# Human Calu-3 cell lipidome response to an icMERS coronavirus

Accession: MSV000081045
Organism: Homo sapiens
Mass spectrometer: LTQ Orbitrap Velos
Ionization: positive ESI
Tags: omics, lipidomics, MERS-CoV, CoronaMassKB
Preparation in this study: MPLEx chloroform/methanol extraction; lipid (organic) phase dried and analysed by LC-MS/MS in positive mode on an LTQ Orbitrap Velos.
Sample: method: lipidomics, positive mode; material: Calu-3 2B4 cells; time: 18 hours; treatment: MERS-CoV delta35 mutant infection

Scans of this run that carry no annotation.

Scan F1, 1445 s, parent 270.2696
127.0752 3; 181.1875 3; 185.0262 4; 207.0466 5; 210.1570 3; 217.2126 5; 235.2165 18; 252.1630 34; 253.1565 100; 254.0860 4

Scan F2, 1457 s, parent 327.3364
233.1732 10; 249.2516 15; 250.9815 100; 253.2531 14; 267.1596 37; 268.2054 23; 271.3009 14; 282.3538 16; 309.2732 69; 310.2555 11

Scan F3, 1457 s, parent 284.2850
164.1514 3; 165.1361 3; 178.1978 2; 185.1841 3; 199.1470 3; 247.2430 6; 248.2816 17; 249.2562 52; 266.2930 32; 267.2829 100

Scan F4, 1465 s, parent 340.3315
97.1264 19; 186.0204 17; 228.0548 45; 242.2940 21; 280.2599 100; 291.3413 51; 298.2587 96; 308.3325 23; 323.3210 78; 324.7565 20

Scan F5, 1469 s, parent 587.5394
282.2523 100; 306.2127 82; 370.2646 31; 446.1977 51; 447.0142 37; 489.4317 39; 527.4480 26; 529.4409 25; 569.4285 47; 570.4619 35

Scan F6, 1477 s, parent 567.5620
267.3030 5; 268.3228 3; 282.2851 19; 283.2850 64; 284.2971 100; 285.2904 71; 286.3394 20; 495.4991 3; 507.4785 4; 549.5005 7

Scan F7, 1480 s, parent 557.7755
385.2824 18; 411.3509 22; 417.3507 20; 425.4811 17; 460.4533 23; 497.3726 22; 515.5717 15; 539.5208 53; 540.4390 100; 541.4420 35

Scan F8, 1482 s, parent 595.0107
245.2265 10; 263.2369 22; 280.2629 17; 282.2791 31; 313.2356 72; 313.7374 17; 344.1927 45; 346.2081 100; 347.2116 11; 362.2040 10

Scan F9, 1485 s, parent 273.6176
152.1388 24; 177.0195 19; 196.1386 26; 203.1965 27; 217.1764 28; 227.1193 37; 239.1104 26; 255.2183 100; 256.2367 21; 257.1252 57

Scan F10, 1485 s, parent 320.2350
112.9856 38; 117.1462 37; 131.1085 41; 212.9798 39; 231.9407 44; 232.1720 38; 250.1175 44; 284.8494 42; 292.7885 44; 318.2124 100

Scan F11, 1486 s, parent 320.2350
97.0650 9; 233.9653 12; 260.2391 15; 275.0427 18; 276.2648 9; 292.3244 14; 302.2632 100; 303.2242 28; 310.2103 9; 312.2127 21

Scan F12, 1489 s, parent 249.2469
122.0671 55; 136.0631 98; 137.0696 62; 150.0502 100; 151.0919 81; 164.0963 72; 165.0992 75; 178.1874 49; 179.1122 73; 193.1198 57

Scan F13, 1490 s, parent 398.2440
309.3234 25; 335.3430 28; 337.3825 10; 338.2675 73; 352.3356 15; 353.4285 10; 362.3436 31; 363.2802 9; 380.3779 100; 381.3929 80

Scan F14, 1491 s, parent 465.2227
129.9691 51; 135.0799 54; 183.1569 71; 199.1796 70; 213.7994 57; 333.2771 100; 391.3185 91; 405.3298 67; 437.1735 56; 447.3821 77

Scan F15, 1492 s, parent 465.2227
183.1492 19; 321.3647 19; 333.3882 32; 345.3281 29; 391.3638 41; 393.4338 24; 405.4033 57; 409.3149 17; 446.9569 52; 448.4218 100

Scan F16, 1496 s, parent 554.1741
273.0786 7; 284.1854 10; 371.2060 12; 414.1821 32; 469.4143 7; 494.4453 10; 519.3524 10; 535.4741 19; 536.5629 49; 537.5938 100

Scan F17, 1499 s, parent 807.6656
526.2401 47; 607.7188 21; 608.7931 100; 625.5893 31; 709.9328 28; 747.7067 20; 749.0352 29; 749.6552 61; 789.2948 45; 790.2885 82

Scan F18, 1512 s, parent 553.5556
248.2026 1; 266.2068 2; 270.2367 33; 271.2437 57; 272.2599 26; 282.2622 52; 283.2660 100; 284.2604 59; 535.4009 4; 536.4705 1

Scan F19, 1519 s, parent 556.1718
311.3141 27; 313.1078 44; 415.9771 19; 495.5093 21; 501.2183 49; 520.9827 33; 537.5783 54; 538.4014 95; 539.4304 100; 548.0420 52

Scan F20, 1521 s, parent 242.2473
88.0166 10; 102.0802 13; 154.1064 9; 183.1745 11; 187.1052 8; 200.0600 11; 206.1849 9; 207.1060 16; 224.1804 100; 225.1096 88

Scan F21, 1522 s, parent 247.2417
109.0559 22; 121.0116 45; 135.0244 100; 137.0267 22; 149.0650 100; 151.0912 28; 163.1210 80; 165.0865 32; 177.1217 59; 191.1295 53

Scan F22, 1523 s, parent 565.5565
247.1969 1; 248.2265 2; 265.2259 2; 266.2680 3; 267.3078 2; 282.3043 53; 283.2738 100; 284.2745 54

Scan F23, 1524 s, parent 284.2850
150.0739 2; 151.0616 2; 171.1475 2; 185.1236 2; 199.1685 2; 247.2281 5; 248.2202 13; 249.2124 45; 266.2575 23; 267.2267 100

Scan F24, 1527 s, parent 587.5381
94.0719 10; 130.9372 10; 131.9574 9; 219.2368 10; 310.8619 10; 336.1375 10; 370.1703 19; 444.3476 10; 531.2617 100; 532.2647 19

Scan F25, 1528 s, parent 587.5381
306.2245 9; 306.9391 8; 446.9647 8; 527.4023 23; 531.3575 100; 532.3444 15; 543.7447 7; 569.5007 31; 570.5411 11; 572.1038 7

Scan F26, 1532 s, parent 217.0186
119.0718 19; 129.0065 20; 133.0637 18; 147.0670 21; 155.0520 60; 157.0776 50; 173.1132 100; 175.0632 38; 189.0877 18; 199.0168 83

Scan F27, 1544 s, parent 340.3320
126.0217 8; 265.2157 10; 266.3157 18; 267.2050 8; 269.2693 17; 281.2242 10; 282.7442 6; 309.3401 50; 322.3347 100; 323.2589 35

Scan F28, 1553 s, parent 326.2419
88.0781 7; 175.0478 5; 210.1443 4; 250.9915 24; 266.1050 8; 268.2729 8; 284.3363 4; 298.2850 59; 308.2997 100; 309.3020 22

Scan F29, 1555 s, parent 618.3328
336.2454 26; 506.5569 58; 542.6320 43; 543.6523 37; 555.6730 21; 558.4751 19; 562.5009 21; 573.6459 28; 600.4609 100; 601.4106 45

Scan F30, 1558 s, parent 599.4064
128.9531 5; 171.0798 2; 209.8189 2; 219.1742 77; 220.1776 100; 221.1809 32; 223.9911 2; 389.3427 3; 453.9863 2; 472.7195 2

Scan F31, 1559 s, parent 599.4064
203.1835 2; 219.1176 100; 220.0954 95; 221.1173 40; 487.5731 2; 525.5003 4; 526.3472 7; 581.0170 4; 581.8785 16; 582.5461 22

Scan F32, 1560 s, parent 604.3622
166.0153 36; 321.3837 26; 322.2897 24; 384.2168 47; 385.2465 100; 386.2260 60; 546.5211 34; 586.7125 40; 587.6210 26; 594.5280 19

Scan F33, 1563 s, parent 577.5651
270.2135 12; 273.2499 5; 282.2013 24; 291.1888 13; 296.3236 40; 308.2730 100; 542.3846 10; 559.4955 43; 560.5936 22; 568.8229 10

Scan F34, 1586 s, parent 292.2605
97.0873 12; 123.0065 9; 163.1745 12; 167.1675 14; 191.2190 14; 195.1964 10; 251.2069 9; 275.2526 100; 276.3181 12; 277.3217 31

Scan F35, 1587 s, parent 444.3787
176.9918 34; 177.8199 7; 182.1335 7; 274.9922 6; 311.2939 100; 419.6532 7

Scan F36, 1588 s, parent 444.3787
176.8982 23; 304.3063 12; 311.2846 100; 381.2576 7; 384.2650 22; 385.2196 5; 412.4023 6; 426.4501 19; 427.2939 37; 429.1746 35

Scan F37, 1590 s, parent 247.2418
94.9873 25; 121.0274 54; 135.0360 93; 149.0492 100; 151.0757 25; 163.0731 93; 165.1104 38; 177.1043 64; 191.1256 69; 205.0876 27

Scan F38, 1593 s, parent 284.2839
150.0997 2; 171.2085 2; 185.1475 2; 200.2295 2; 214.1764 2; 247.2559 6; 248.2744 10; 249.2435 49; 266.2754 25; 267.2687 100

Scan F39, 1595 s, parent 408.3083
221.2489 11; 250.2858 15; 266.2398 8; 326.3183 6; 327.2911 9; 348.2564 7; 349.2340 5; 363.2538 100; 390.3877 40; 391.4116 29

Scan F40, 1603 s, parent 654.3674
299.2928 2; 474.4283 2; 502.5164 2; 511.4056 5; 569.2795 6; 593.3161 3; 596.1061 4; 598.4781 4; 636.7812 14; 637.5432 100

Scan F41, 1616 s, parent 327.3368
243.0153 13; 250.9796 33; 255.2700 6; 267.0937 8; 268.2313 4; 285.3124 15; 291.2545 6; 299.3532 6; 309.2619 100; 310.2483 36

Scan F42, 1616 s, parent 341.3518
128.9534 100; 171.8278 7; 234.9187 38; 271.2812 18; 323.3092 10; 324.9860 33; 339.0230 7

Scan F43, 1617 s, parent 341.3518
163.0737 17; 269.2429 15; 281.1650 17; 283.2946 24; 299.1205 15; 313.3887 18; 323.3067 100; 324.3412 56; 325.0092 18; 326.1131 15

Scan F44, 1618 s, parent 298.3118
129.1261 2; 157.1852 3; 165.1486 2; 200.2235 3; 242.2391 2; 261.2139 5; 262.2337 3; 263.2659 47; 280.2544 12; 281.2682 100

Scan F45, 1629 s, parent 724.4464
571.7414 32; 600.6376 42; 626.8778 68; 627.6537 41; 637.4218 100; 639.2719 53; 664.4811 39; 679.8348 32; 681.3654 33; 707.7479 62

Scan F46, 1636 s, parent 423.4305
140.0152 67; 141.0570 4; 349.3941 10; 350.3863 1; 378.4452 1; 387.4686 3; 391.2823 1; 405.3829 22; 406.4646 5; 423.4297 100

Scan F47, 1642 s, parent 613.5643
357.1434 11; 415.2846 7; 475.3858 12; 502.5774 28; 528.3260 11; 553.4841 8; 557.4139 11; 595.4046 15; 596.4728 100; 597.4756 8

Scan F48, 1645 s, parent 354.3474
103.1079 37; 175.1288 24; 239.2488 7; 267.0445 31; 284.9352 6; 308.3632 7; 318.3613 6; 319.3533 31; 336.3460 100; 337.2627 51

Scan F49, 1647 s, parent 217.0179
128.9618 13; 129.9769 15; 147.0591 23; 154.9978 77; 157.0992 55; 173.1210 100; 175.0322 15; 175.9631 14; 189.1736 17; 199.0638 88

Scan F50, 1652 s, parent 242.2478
121.1057 12; 183.1292 13; 184.1633 10; 187.1104 27; 206.1691 12; 207.2580 13; 223.2829 14; 224.2097 86; 225.1745 100; 226.2795 12

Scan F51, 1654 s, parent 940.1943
339.9802 13; 566.1594 100; 567.1707 2; 583.4094 2; 584.1832 31; 585.0438 2; 853.6710 5; 855.4019 4; 922.1152 3; 923.2524 7

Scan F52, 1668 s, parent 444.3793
300.3495 64; 311.3711 24; 325.6936 12; 359.2197 12; 385.1967 18; 388.2397 15; 399.3886 22; 426.4337 100; 427.3596 35; 429.2060 32

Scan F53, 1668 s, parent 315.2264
117.0695 8; 128.9526 2; 187.1098 2; 189.9794 2; 209.1167 2; 217.1589 2; 233.2106 1; 296.3312 17; 297.3346 26; 315.2270 100

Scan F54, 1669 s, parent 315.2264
117.0079 14; 177.1259 4; 203.1451 5; 231.2057 4; 241.1327 7; 269.2025 8; 271.1884 6; 283.3352 4; 297.2919 100; 298.2354 6

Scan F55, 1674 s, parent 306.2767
136.9587 10; 180.1878 10; 222.2777 22; 247.2074 20; 261.1743 11; 262.0579 11; 271.2042 21; 278.2647 13; 280.9389 10; 289.1639 100

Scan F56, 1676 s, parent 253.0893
151.1493 16; 177.0843 11; 193.0082 35; 195.0897 17; 196.2330 11; 207.2507 12; 211.0220 53; 217.1482 15; 235.1922 100; 236.2814 14

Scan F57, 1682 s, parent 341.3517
123.1160 6; 128.9534 100; 209.0787 9; 221.2175 6; 234.9177 27; 283.8593 6; 299.3129 16; 323.3112 9; 324.9908 7; 341.3552 57

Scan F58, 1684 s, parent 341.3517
137.0206 10; 177.1693 8; 281.2191 9; 282.3418 13; 296.3564 16; 299.2832 8; 309.2941 9; 314.2610 11; 323.2929 100; 324.3208 30

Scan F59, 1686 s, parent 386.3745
217.1661 3; 304.3080 3; 325.4016 7; 326.3810 3; 329.2003 4; 341.4027 5; 350.3892 6; 351.3147 4; 368.3587 100; 369.3522 28

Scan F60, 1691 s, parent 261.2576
109.0431 31; 121.0758 37; 135.0352 100; 149.0789 99; 163.0160 81; 177.1540 44; 179.1203 34; 191.1772 49; 205.2024 39; 243.2273 63

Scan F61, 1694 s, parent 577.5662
247.2812 4; 265.2533 7; 270.3364 6; 282.2760 99; 283.0779 4; 296.2909 100; 517.3503 4; 559.5186 18; 560.4974 7; 561.5834 4

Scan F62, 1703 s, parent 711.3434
109.1124 5; 128.9538 8; 155.0024 6; 162.9464 6; 261.7938 6; 369.1823 100; 447.1713 16; 562.1110 7; 653.3401 8; 674.7863 6

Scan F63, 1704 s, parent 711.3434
369.1652 15; 447.1868 3; 597.3205 2; 599.3651 3; 613.5947 4; 626.0986 3; 651.6722 3; 653.3240 100; 665.5029 2; 693.7986 6

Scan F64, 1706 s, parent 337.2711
123.0991 8; 151.1118 13; 235.2401 11; 253.2777 11; 279.2166 15; 281.3407 14; 293.3340 7; 307.2941 100; 319.2866 86; 319.9617 17

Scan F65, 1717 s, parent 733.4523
128.9536 6; 132.0570 5; 184.0734 100; 185.0774 14; 265.8972 6; 348.2068 6; 479.3799 6; 481.4432 6; 497.4531 7; 564.8527 6

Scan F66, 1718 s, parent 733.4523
184.0751 58; 564.5016 12; 648.4879 24; 651.5005 20; 660.4520 12; 673.4358 18; 698.5109 47; 715.6842 57; 716.5660 100; 720.4291 11

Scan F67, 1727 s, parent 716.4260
191.0384 12; 207.0478 56; 285.1516 8; 410.1376 100; 508.3041 8; 548.1414 55; 604.3657 22; 660.3573 46; 698.4819 8; 699.4497 12

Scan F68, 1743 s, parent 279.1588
137.0793 9; 149.0577 33; 151.1549 10; 166.9922 11; 191.1017 9; 204.9784 100; 219.1240 9; 261.1721 74; 262.2067 37; 263.2957 15

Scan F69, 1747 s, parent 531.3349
446.2500 27; 447.0132 18; 449.1209 12; 473.4001 30; 474.2310 14; 488.1257 11; 495.4229 26; 513.4526 100; 514.5368 32; 523.4469 17

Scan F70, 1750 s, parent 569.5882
98.8521 2; 128.9534 3; 211.1155 2; 278.3109 2; 284.2948 54; 285.2982 100; 286.3012 53; 287.7993 2; 519.7889 2; 536.0606 2

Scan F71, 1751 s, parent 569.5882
284.2914 50; 285.2845 100; 286.2679 52

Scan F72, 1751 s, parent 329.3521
98.9839 100; 128.9536 23; 174.9913 11; 175.0758 15; 195.0360 19; 209.0945 16; 226.8849 26; 299.3136 37; 301.3289 27; 311.3136 27

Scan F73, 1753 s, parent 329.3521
136.9938 10; 175.0880 33; 194.9113 10; 245.1553 10; 251.0594 56; 252.2980 10; 253.0762 91; 255.2717 11; 311.2729 100; 312.2507 13

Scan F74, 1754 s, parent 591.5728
306.2534 75; 307.2267 100; 308.2354 58; 506.4762 14; 507.2808 7; 531.4011 13; 533.3854 12; 573.5648 38; 574.4992 24; 575.3015 6

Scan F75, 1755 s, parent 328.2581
251.0559 8; 252.1517 6; 253.0490 11; 268.3268 3; 269.1953 3; 292.1608 2; 293.2801 3; 300.3649 100; 310.3466 73; 311.2499 12

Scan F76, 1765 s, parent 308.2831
95.0853 3; 164.9205 3; 175.0555 3; 235.8692 3; 273.2567 7; 273.9374 3; 290.1756 3; 291.2680 10; 293.7491 2; 308.2813 100

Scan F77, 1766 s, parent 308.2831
111.1440 6; 165.1806 9; 177.2186 9; 224.2473 8; 238.2165 14; 250.1368 14; 251.2135 8; 252.3114 20; 290.3412 43; 291.3205 100

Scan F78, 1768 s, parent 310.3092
142.0679 14; 170.1276 7; 184.1058 12; 198.1568 8; 212.2228 10; 247.2090 8; 254.2266 11; 275.3409 42; 292.2041 23; 293.3308 100

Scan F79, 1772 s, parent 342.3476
76.0546 3; 282.2375 17; 283.2478 8; 299.3009 4; 300.3535 53; 301.3735 8; 313.2289 4; 314.3457 9; 324.3748 100; 325.3512 27

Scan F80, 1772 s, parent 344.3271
111.9373 6; 129.0553 7; 173.0950 6; 174.2019 6; 201.1273 100; 219.1372 8; 258.3250 6; 315.6883 6

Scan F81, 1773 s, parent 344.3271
149.0272 8; 161.1999 6; 201.1462 100; 219.2075 15; 282.3122 8; 288.3553 9; 303.1446 8; 326.2924 41; 327.3390 49; 328.3951 10

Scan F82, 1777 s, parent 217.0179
83.0116 6; 155.0946 100; 156.9947 34; 158.1529 17; 159.0983 6; 161.0649 9; 173.0197 81; 175.1361 7; 189.1270 11; 199.0945 85

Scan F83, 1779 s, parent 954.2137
340.0387 13; 552.2170 4; 562.2700 4; 580.1965 100; 598.1647 48; 834.6151 4; 935.5909 3; 937.0933 17; 944.7114 2; 948.5630 3

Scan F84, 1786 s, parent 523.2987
116.9967 15; 193.0921 11; 221.0825 11; 297.2407 3; 309.2625 9; 325.2117 43; 400.0385 2; 401.2467 100; 445.4792 4; 505.3581 8

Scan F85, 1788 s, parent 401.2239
128.9534 1; 289.0987 11; 311.2943 2; 312.2994 1; 345.1613 69; 401.2236 100

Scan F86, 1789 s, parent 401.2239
193.2125 2; 275.2280 2; 301.1752 3; 317.1046 3; 345.2047 100; 346.2524 15; 357.2192 3; 365.3468 5; 383.2821 23; 384.3758 4

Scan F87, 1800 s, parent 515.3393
128.9532 8; 161.2061 4; 188.1512 4; 209.9488 4; 226.7687 4; 283.0121 4; 347.1405 5; 403.2022 26; 441.2547 38; 459.2657 100

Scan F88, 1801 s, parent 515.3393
233.1137 3; 397.1775 2; 430.2238 5; 433.2142 4; 441.3039 21; 457.4989 4; 459.2571 100; 470.9185 2; 497.2668 33; 498.3634 6

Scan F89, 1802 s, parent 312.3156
171.1661 2; 213.2169 3; 227.0960 2; 228.1447 2; 256.2225 4; 275.2441 3; 276.2558 4; 277.2394 46; 294.2683 8; 295.2648 100

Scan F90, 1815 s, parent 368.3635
287.2008 2; 309.1651 4; 323.3911 6; 324.3835 3; 326.4034 3; 332.3409 2; 340.3667 100; 341.3874 12; 350.3367 34; 351.3015 11

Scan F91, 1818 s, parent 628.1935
223.0049 37; 225.1517 7; 341.3836 10; 355.1018 12; 371.1057 100; 445.2239 44; 593.2250 25; 609.5880 9; 610.3722 19; 611.4679 23

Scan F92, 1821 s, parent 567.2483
211.1723 14; 284.3055 33; 322.0333 14; 484.8619 5; 495.5410 5; 507.5286 6; 509.5939 5; 548.2603 7; 549.5180 49; 550.3673 100

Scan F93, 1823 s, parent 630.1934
223.0460 31; 225.1333 26; 371.1758 39; 373.2617 76; 447.2213 33; 545.3799 30; 572.5056 40; 595.3264 49; 612.5874 60; 613.5293 100

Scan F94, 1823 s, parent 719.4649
135.0802 14; 136.0842 7; 149.0958 4; 184.0737 17; 191.1429 100; 192.1464 71; 193.1495 14; 463.2187 3; 500.9997 3; 719.4630 25

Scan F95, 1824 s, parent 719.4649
191.1001 4; 192.0582 4; 533.2855 3; 534.2262 3; 590.4521 4; 645.5213 6; 646.5334 24; 701.0056 6; 701.9141 21; 702.5623 100

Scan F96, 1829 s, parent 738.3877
128.9537 2; 239.8897 2; 291.1872 2; 493.8603 2; 533.2396 3; 546.2526 6; 548.2497 10; 694.3433 4; 695.3486 61; 738.3878 100

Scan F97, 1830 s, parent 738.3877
546.2958 4; 548.3437 25; 640.6108 4; 653.4520 10; 678.7798 3; 679.5882 6; 694.7618 13; 695.4963 100; 703.7025 5; 720.5613 3

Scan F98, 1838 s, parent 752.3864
213.1254 6; 245.1149 5; 340.1260 2; 530.2626 13; 562.2525 79; 652.2988 4; 694.3470 4; 695.3181 3; 709.3730 3; 752.3879 100

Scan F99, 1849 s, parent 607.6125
298.2931 55; 310.2558 18; 323.2230 100; 324.2672 2; 341.1590 7; 547.4913 2; 549.5247 2; 551.4806 3; 589.5106 5; 590.5486 2

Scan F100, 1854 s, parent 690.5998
381.2740 10; 385.2590 11; 406.9877 8; 628.6420 18; 629.7473 11; 630.6217 11; 632.6216 15; 672.4105 12; 673.3788 12; 690.5992 100

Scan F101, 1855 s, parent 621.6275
293.3441 3; 310.3011 71; 311.2851 13; 312.2930 100; 338.1039 6; 559.5565 2; 561.3436 2; 563.5764 3; 603.5092 6; 604.5082 3

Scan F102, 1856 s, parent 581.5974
284.2089 38; 298.3501 100; 491.6945 6; 509.5980 8; 521.5303 6; 523.5474 14; 525.2488 100; 526.2430 26; 563.5062 32; 564.5255 17

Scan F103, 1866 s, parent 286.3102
177.0035 7; 186.9148 4; 212.1611 3; 226.1809 4; 228.1094 6; 231.2005 4; 241.2213 5; 244.0966 5; 268.3360 100; 269.3319 32

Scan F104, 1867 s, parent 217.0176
111.0542 18; 129.1409 6; 135.1245 9; 155.0980 79; 157.1189 76; 159.1830 10; 173.1007 72; 175.1207 17; 189.1111 16; 199.0998 100

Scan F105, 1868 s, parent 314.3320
117.0477 11; 184.0183 6; 187.1648 9; 218.2014 7; 254.2149 10; 256.2260 5; 257.2096 5; 279.1723 6; 296.3076 100; 297.2431 43

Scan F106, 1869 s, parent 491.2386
169.0257 6; 184.9855 6; 206.9767 4; 208.9841 5; 223.9779 7; 224.9788 100; 379.1935 5; 487.2079 11; 489.2239 40; 491.2396 62

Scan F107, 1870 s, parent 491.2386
168.9465 22; 207.0428 17; 379.1830 11; 431.4301 16; 433.4242 21; 434.3789 16; 435.3735 100; 473.4283 82; 474.3680 16; 489.2657 44

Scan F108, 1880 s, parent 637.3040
329.2426 48; 330.2463 61; 331.2490 22; 337.0239 10; 393.0863 20; 449.1505 2; 469.1166 6; 525.1805 46; 581.2427 100; 637.3071 9

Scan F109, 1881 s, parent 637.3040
329.2523 14; 330.2304 18; 331.2488 8; 525.3722 4; 577.4143 1; 581.3002 100; 619.6234 2

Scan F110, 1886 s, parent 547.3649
241.0241 14; 459.3916 16; 487.4164 25; 503.2299 16; 511.6604 15; 512.3487 14; 517.5660 16; 529.4520 100; 530.5351 41; 531.5715 11

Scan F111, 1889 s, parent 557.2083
183.0578 13; 321.0412 1; 340.0326 12; 472.2161 4; 537.7738 2; 538.7098 5; 540.0857 100; 548.9828 1

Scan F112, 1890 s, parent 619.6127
275.2812 3; 310.2705 100; 312.9421 3; 534.3900 5; 535.2316 5; 537.4561 3; 559.3062 11; 601.4482 20; 602.5800 12; 603.4940 8

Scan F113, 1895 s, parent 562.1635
361.2443 100; 362.3679 19; 477.1340 19; 501.4790 26; 502.4460 28; 504.6034 11; 516.3028 45; 517.3100 86; 543.4881 25; 544.4953 59

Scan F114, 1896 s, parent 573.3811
433.2015 16; 488.1283 18; 489.2466 20; 513.4885 19; 515.3124 34; 529.1750 15; 531.3000 19; 554.8806 30; 555.5729 100; 565.4498 19

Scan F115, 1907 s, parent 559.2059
183.2006 10; 341.2019 6; 475.2917 5; 499.4180 6; 503.3301 42; 515.9048 6; 525.3448 7; 540.6124 10; 541.9711 100; 542.6642 8

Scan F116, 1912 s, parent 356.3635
128.9530 69; 267.9982 33; 268.9974 38; 284.2917 27; 285.0099 44; 286.0077 72; 287.0068 58; 295.3007 26; 326.3438 48; 338.3429 100

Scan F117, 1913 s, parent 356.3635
268.0927 37; 269.0365 21; 286.0005 16; 300.2208 15; 310.3464 24; 321.1013 19; 324.2496 7; 328.7163 11; 338.3317 100; 339.3774 41

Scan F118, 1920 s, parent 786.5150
184.0404 41; 433.4513 100; 702.0474 18; 730.3715 14; 742.0541 14; 743.3312 32; 743.9490 17; 755.6490 13; 768.6904 29; 769.7602 18
